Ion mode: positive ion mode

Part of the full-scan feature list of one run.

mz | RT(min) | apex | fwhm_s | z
146.163 | 0.70 | 2.8e2 | 5 | -
112.006 | 0.71 | 3.5e2 | 5 | 1
114.987 | 0.71 | 1.8e2 | 5 | -
151.034 | 0.71 | 1.7e2 | 4 | -
223.985 | 0.72 | 6.3e2 | 3 | -
200.968 | 0.72 | 4.4e2 | 4 | -
182.960 | 0.72 | 3.9e2 | 4 | -
640.874 | 0.72 | 3.8e2 | 4 | -
111.009 | 0.72 | 3.2e2 | 5 | -
638.879 | 0.72 | 2.9e2 | 3 | -
639.879 | 0.72 | 2.6e2 | 4 | -
125.986 | 0.72 | 2.5e2 | 4 | 1
382.924 | 0.72 | 2.4e2 | 3 | -
656.852 | 0.72 | 2.3e2 | 4 | 1
654.851 | 0.72 | 2.3e2 | 3 | -
225.986 | 0.72 | 2.3e2 | 4 | -
312.915 | 0.72 | 2.2e2 | 4 | -
642.871 | 0.72 | 2.1e2 | 3 | -
398.901 | 0.72 | 1.9e2 | 4 | -
214.916 | 0.72 | 1.9e2 | 4 | -
540.874 | 0.72 | 1.9e2 | 4 | -
655.853 | 0.72 | 1.9e2 | 3 | -
542.874 | 0.72 | 1.7e2 | 4 | -
202.970 | 0.72 | 1.6e2 | 4 | -
428.892 | 0.72 | 1.6e2 | 3 | -
198.937 | 0.73 | 5.4e2 | 4 | 1
426.894 | 0.73 | 2.8e2 | 4 | -
224.988 | 0.73 | 2.3e2 | 4 | -
442.872 | 0.73 | 2.2e2 | 4 | -
556.852 | 0.73 | 2.0e2 | 3 | 1
128.019 | 0.73 | 2.0e2 | 5 | -
384.922 | 0.73 | 1.9e2 | 4 | -
184.959 | 0.73 | 1.7e2 | 4 | -
268.944 | 0.73 | 1.6e2 | 4 | -
131.127 | 0.74 | 3.3e2 | 6 | 1
114.101 | 0.74 | 3.1e2 | 3 | -
322.861 | 0.76 | 4.4e2 | 2 | -
209.007 | 0.78 | 1.8e2 | 2 | -
290.841 | 0.79 | 3.3e3 | 3 | 1
206.877 | 0.79 | 1.9e3 | 2 | -
542.722 | 0.79 | 1.4e3 | 3 | 1
458.762 | 0.79 | 1.1e3 | 3 | -
632.643 | 0.79 | 7.4e2 | 2 | -
716.606 | 0.79 | 7.3e2 | 2 | -
460.763 | 0.79 | 5.2e2 | 3 | -
718.605 | 0.79 | 5.2e2 | 2 | -
800.566 | 0.79 | 5.1e2 | 2 | -
548.685 | 0.79 | 4.8e2 | 3 | -
634.644 | 0.79 | 4.7e2 | 2 | -
464.723 | 0.79 | 4.6e2 | 2 | -
722.571 | 0.79 | 2.7e2 | 3 | -
374.803 | 0.79 | 2.4e2 | 3 | -
546.722 | 0.79 | 1.9e2 | 2 | -
636.641 | 0.79 | 1.6e2 | 2 | -
294.842 | 0.79 | 1.6e2 | 3 | -
122.921 | 0.79 | 1.1e3 | 3 | -
208.883 | 0.79 | 7.0e2 | 4 | -
124.923 | 0.79 | 2.5e2 | 4 | -
754.569 | 0.79 | 2.0e2 | 4 | -
532.698 | 0.80 | 5.6e2 | 2 | -
251.027 | 0.81 | 1.1e3 | 2 | -
181.959 | 0.81 | 8.1e2 | 2 | -
112.894 | 0.81 | 5.8e2 | 2 | -
114.893 | 0.81 | 3.7e2 | 2 | -
418.950 | 0.81 | 1.8e2 | 2 | -
210.972 | 0.81 | 1.6e2 | 3 | -
208.969 | 0.82 | 8.5e2 | 3 | -
185.030 | 0.83 | 9.6e2 | 2 | -
323.936 | 0.83 | 4.3e2 | 2 | -
139.914 | 0.83 | 3.6e2 | 2 | -
213.073 | 0.83 | 3.2e2 | 3 | -
175.114 | 0.84 | 7.5e2 | 3 | -
147.073 | 0.85 | 4.1e2 | 3 | -
104.098 | 0.85 | 6.3e2 | 3 | -
148.058 | 0.86 | 3.8e2 | 3 | -
219.022 | 0.87 | 3.0e2 | 3 | -
159.074 | 0.87 | 1.6e2 | 2 | -
323.069 | 0.91 | 1.6e2 | 2 | -
263.013 | 0.92 | 2.5e2 | 7 | -
382.076 | 0.93 | 8.0e2 | 3 | -
723.187 | 0.93 | 7.5e2 | 2 | -
325.107 | 0.93 | 4.2e2 | 4 | -
543.121 | 0.93 | 4.0e2 | 3 | -
490.171 | 0.93 | 3.9e2 | 2 | -
783.206 | 0.93 | 3.3e2 | 2 | -
127.037 | 0.93 | 2.5e2 | 3 | -
279.044 | 0.93 | 2.5e2 | 3 | -
360.145 | 0.93 | 2.1e2 | 2 | -
1407.405 | 0.93 | 1.8e2 | 2 | -
448.162 | 0.93 | 1.6e2 | 2 | -
441.096 | 0.93 | 1.5e2 | 2 | -
244.086 | 0.94 | 8.0e2 | 3 | -
664.109 | 0.94 | 3.7e2 | 3 | -
261.031 | 0.94 | 2.2e2 | 4 | -
310.092 | 0.94 | 1.9e2 | 5 | -
482.096 | 0.94 | 1.9e2 | 2 | -
145.048 | 0.94 | 1.8e2 | 3 | -
786.082 | 0.94 | 1.7e2 | 3 | -
383.074 | 0.95 | 6.2e2 | 4 | 1
808.071 | 0.95 | 1.7e2 | 3 | -
465.958 | 0.97 | 3.2e2 | 6 | 1
118.084 | 1.30 | 2.1e2 | 3 | -
348.049 | 1.31 | 1.6e2 | 7 | -
310.085 | 1.34 | 1.8e2 | 9 | 1
308.072 | 1.46 | 2.1e3 | 7 | -
1004.211 | 1.46 | 3.3e2 | 5 | 1
233.056 | 1.46 | 1.6e2 | 8 | 1
309.090 | 1.47 | 6.2e2 | 8 | -
310.086 | 1.47 | 4.6e2 | 8 | 1
179.045 | 1.47 | 4.1e2 | 7 | 1
118.031 | 1.63 | 1.8e2 | 8 | 1
148.041 | 1.65 | 2.7e2 | 9 | -
310.090 | 1.66 | 3.2e2 | 11 | 1
130.034 | 1.66 | 2.4e2 | 9 | 1
348.047 | 1.67 | 1.9e2 | 17 | -
332.127 | 1.84 | 7.7e2 | 3 | 1
307.074 | 1.89 | 2.4e2 | 3 | 2
182.079 | 1.89 | 1.9e2 | 3 | -
132.099 | 1.98 | 2.6e2 | 3 | 1
121.062 | 2.00 | 3.3e2 | 4 | 1
132.099 | 2.06 | 2.8e2 | 3 | 1
180.086 | 2.18 | 2.2e2 | 2 | -
347.008 | 2.22 | 2.1e2 | 7 | -
427.971 | 2.22 | 2.0e2 | 8 | -
691.103 | 2.24 | 1.6e2 | 5 | -
132.041 | 2.25 | 1.6e3 | 4 | -
294.095 | 2.25 | 1.5e3 | 4 | 1
667.144 | 2.25 | 1.3e3 | 4 | 1
374.052 | 2.25 | 4.9e2 | 4 | 1
747.100 | 2.25 | 3.1e2 | 3 | 1
1094.111 | 2.25 | 2.8e2 | 4 | 1
133.051 | 2.25 | 2.2e2 | 4 | -
315.997 | 2.25 | 1.8e2 | 4 | -
134.044 | 2.26 | 1.8e2 | 4 | -
538.118 | 2.31 | 7.2e2 | 3 | 1
227.073 | 2.40 | 1.9e2 | 3 | -
209.040 | 2.41 | 3.9e2 | 3 | -
226.065 | 2.42 | 8.0e2 | 3 | -
568.162 | 2.42 | 7.1e2 | 3 | -
180.064 | 2.42 | 1.7e2 | 4 | -
552.167 | 2.43 | 6.1e2 | 2 | -
210.072 | 2.43 | 4.3e2 | 2 | -
738.107 | 2.43 | 2.0e2 | 2 | -
381.057 | 2.43 | 1.6e2 | 2 | -
164.069 | 2.43 | 1.5e2 | 3 | -
303.986 | 2.44 | 1.6e2 | 3 | -
240.045 | 2.55 | 5.0e2 | 2 | 1
120.076 | 2.57 | 6.2e2 | 3 | -
125.022 | 2.75 | 1.6e2 | 3 | -
238.090 | 2.83 | 5.6e2 | 4 | 1
400.139 | 2.83 | 5.5e2 | 2 | 1
188.107 | 2.83 | 3.4e2 | 3 | -
534.015 | 2.83 | 1.8e2 | 3 | 1
453.053 | 2.83 | 1.6e2 | 3 | 1
192.138 | 2.89 | 3.6e2 | 3 | 1
146.061 | 2.93 | 3.7e2 | 3 | 1
361.022 | 2.93 | 1.9e2 | 3 | -
158.960 | 3.02 | 1.7e2 | 63 | 1
188.066 | 3.24 | 4.9e2 | 3 | 1
205.093 | 3.24 | 1.9e2 | 2 | -
548.030 | 3.34 | 3.6e2 | 4 | 1
467.066 | 3.34 | 2.7e2 | 3 | 1
1041.141 | 3.34 | 2.4e2 | 3 | -
1040.129 | 3.34 | 2.0e2 | 2 | -
414.147 | 3.35 | 2.8e3 | 2 | -
907.261 | 3.35 | 1.4e3 | 2 | 1
415.159 | 3.35 | 7.8e2 | 3 | -
253.109 | 3.35 | 5.0e2 | 3 | -
416.156 | 3.35 | 4.7e2 | 3 | 1
381.134 | 3.35 | 4.4e2 | 2 | -
987.219 | 3.35 | 4.1e2 | 2 | 1
254.103 | 3.35 | 4.0e2 | 3 | -
494.109 | 3.35 | 3.3e2 | 3 | 1
184.113 | 3.35 | 3.0e2 | 3 | -
862.216 | 3.36 | 1.1e3 | 2 | 1
202.118 | 3.36 | 8.6e2 | 2 | -
203.128 | 3.36 | 1.8e2 | 3 | -
207.053 | 3.37 | 9.4e2 | 4 | -
369.104 | 3.37 | 6.4e2 | 3 | 1
817.164 | 3.37 | 1.9e2 | 2 | 1
498.160 | 3.37 | 1.7e2 | 2 | -
208.059 | 3.37 | 1.6e2 | 3 | -
130.062 | 3.37 | 3.4e2 | 4 | 1
502.979 | 3.37 | 1.7e2 | 4 | 1
422.015 | 3.37 | 1.6e2 | 3 | 1
207.060 | 3.43 | 2.7e2 | 3 | -
741.217 | 3.74 | 2.6e3 | 3 | 1
595.157 | 3.74 | 7.0e2 | 3 | 1
433.105 | 3.74 | 4.4e2 | 3 | 1
398.178 | 3.82 | 2.2e2 | 2 | 1
224.066 | 3.83 | 1.8e2 | 3 | -
225.069 | 3.84 | 1.1e3 | 2 | -
440.033 | 3.84 | 3.2e2 | 4 | -
664.102 | 3.84 | 3.0e2 | 3 | -
208.068 | 3.84 | 3.0e2 | 3 | -
635.148 | 3.84 | 2.7e2 | 3 | 1
441.040 | 3.84 | 2.5e2 | 3 | 1
665.104 | 3.84 | 2.4e2 | 3 | -
386.114 | 3.84 | 2.4e2 | 4 | -
404.149 | 3.84 | 2.3e2 | 4 | -
